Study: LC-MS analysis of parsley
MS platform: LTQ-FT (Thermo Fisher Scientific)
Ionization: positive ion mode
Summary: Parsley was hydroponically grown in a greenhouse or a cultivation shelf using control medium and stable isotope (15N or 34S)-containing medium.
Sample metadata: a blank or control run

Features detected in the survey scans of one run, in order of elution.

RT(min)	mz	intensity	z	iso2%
75.29	614.3242	1.8e4	-	-
75.29	381.2429	1.3e4	-	-
75.29	325.2555	7.2e3	-	-
75.29	355.2297	6.8e3	-	-
75.39	345.2817	7.2e3	-	-
75.43	358.3677	7.4e3	-	-
75.46	254.0893	8.4e3	-	-
75.50	471.2459	6.0e3	-	-
75.50	921.4931	5.8e3	-	-
75.53	691.0896	6.1e3	-	-
75.57	552.9053	1.7e4	-	-
75.57	368.6076	5.5e3	-	-
75.60	614.3411	1.9e4	-	-
75.60	325.2555	8.7e3	-	-
75.60	460.7583	5.8e3	-	-
75.63	691.0974	1.8e4	-	-
75.63	502.6196	1.3e4	-	-
75.63	394.9179	9.2e3	-	-
75.63	425.2970	7.6e3	-	-
75.63	460.7357	6.6e3	-	-
75.63	345.2818	5.7e3	-	-
75.66	344.3157	6.5e3	-	-
75.66	921.4663	5.4e3	-	-
75.70	383.2585	5.3e3	-	-
75.73	789.8482	1.1e4	-	-
75.73	1105.7775	8.5e3	-	-
75.77	502.6325	1.3e4	-	-
75.77	359.2610	1.0e4	-	-
75.80	552.9006	1.6e4	-	-
75.80	324.2068	1.3e4	-	-
75.80	358.3677	7.1e3	-	-
75.84	789.8608	9.3e3	-	-
75.84	394.9351	8.3e3	-	-
75.84	342.2534	6.7e3	-	-
75.84	355.2298	6.1e3	-	-
75.87	691.1308	1.6e4	-	-
75.87	552.9099	1.5e4	-	-
75.87	328.2745	7.0e3	1	-
75.87	921.5020	6.6e3	-	-
75.91	614.3499	1.8e4	-	-
75.91	691.1426	1.6e4	-	-
75.91	614.3590	1.1e4	-	-
75.91	552.9240	9.6e3	-	-
75.91	376.2875	5.8e3	-	-
75.94	691.1211	1.7e4	-	-
75.94	1382.2017	8.9e3	-	-
75.94	425.3121	6.0e3	-	-
75.94	368.6045	5.7e3	-	-
75.98	254.0892	7.1e3	-	-
76.01	345.2817	6.5e3	-	-
76.01	323.2398	6.1e3	-	-
76.01	328.2745	5.9e3	-	-
76.04	552.8801	1.9e4	-	-
76.04	691.0994	1.8e4	-	-
76.04	502.6196	1.2e4	-	-
76.04	1382.1440	9.4e3	-	-
76.04	1105.7381	8.0e3	-	-
76.04	425.2961	7.2e3	-	-
76.04	368.5909	6.4e3	-	-
76.11	325.2556	1.1e4	1	12
76.11	502.6089	6.0e3	-	-
76.14	357.2453	6.0e3	-	-
76.18	552.8650	2.0e4	-	-
76.18	691.0746	1.9e4	-	-
76.18	789.7945	1.2e4	-	-
76.18	921.4239	7.8e3	-	-
76.18	323.2399	6.9e3	-	-
76.18	368.5810	6.2e3	-	-
76.21	1353.9967	6.8e3	-	-
76.25	1382.1623	9.2e3	-	-
76.25	921.4624	7.3e3	-	-
76.28	614.3253	1.9e4	-	-
76.28	552.8915	1.8e4	-	-
76.28	789.8320	1.0e4	-	-
76.28	394.9265	8.4e3	-	-
76.28	1348.9185	6.2e3	-	-
76.32	552.8845	1.8e4	-	-
76.32	394.9214	8.4e3	-	-
76.32	368.5959	5.6e3	-	-
76.32	425.2983	5.3e3	-	-
76.35	325.2555	1.0e4	-	-
76.35	355.2298	6.1e3	-	-
76.39	342.2538	7.5e3	-	-
76.42	198.1852	5.7e3	-	-
76.45	691.0885	1.8e4	-	-
76.45	921.4285	7.2e3	-	-
76.48	614.2960	1.6e4	-	-
76.48	402.3576	1.3e4	-	-
76.48	502.6072	1.0e4	-	-
76.48	921.4439	6.7e3	-	-
76.55	323.2398	5.4e3	-	-
76.59	1382.1772	8.6e3	-	-
76.59	425.3070	7.2e3	-	-
76.62	691.0781	1.3e4	-	-
76.62	394.9103	7.6e3	-	-
76.66	460.7405	6.9e3	-	-
76.73	691.0921	1.9e4	-	-
76.73	552.8750	1.9e4	-	-
76.73	502.6145	1.2e4	-	-
76.73	789.8154	1.2e4	-	-
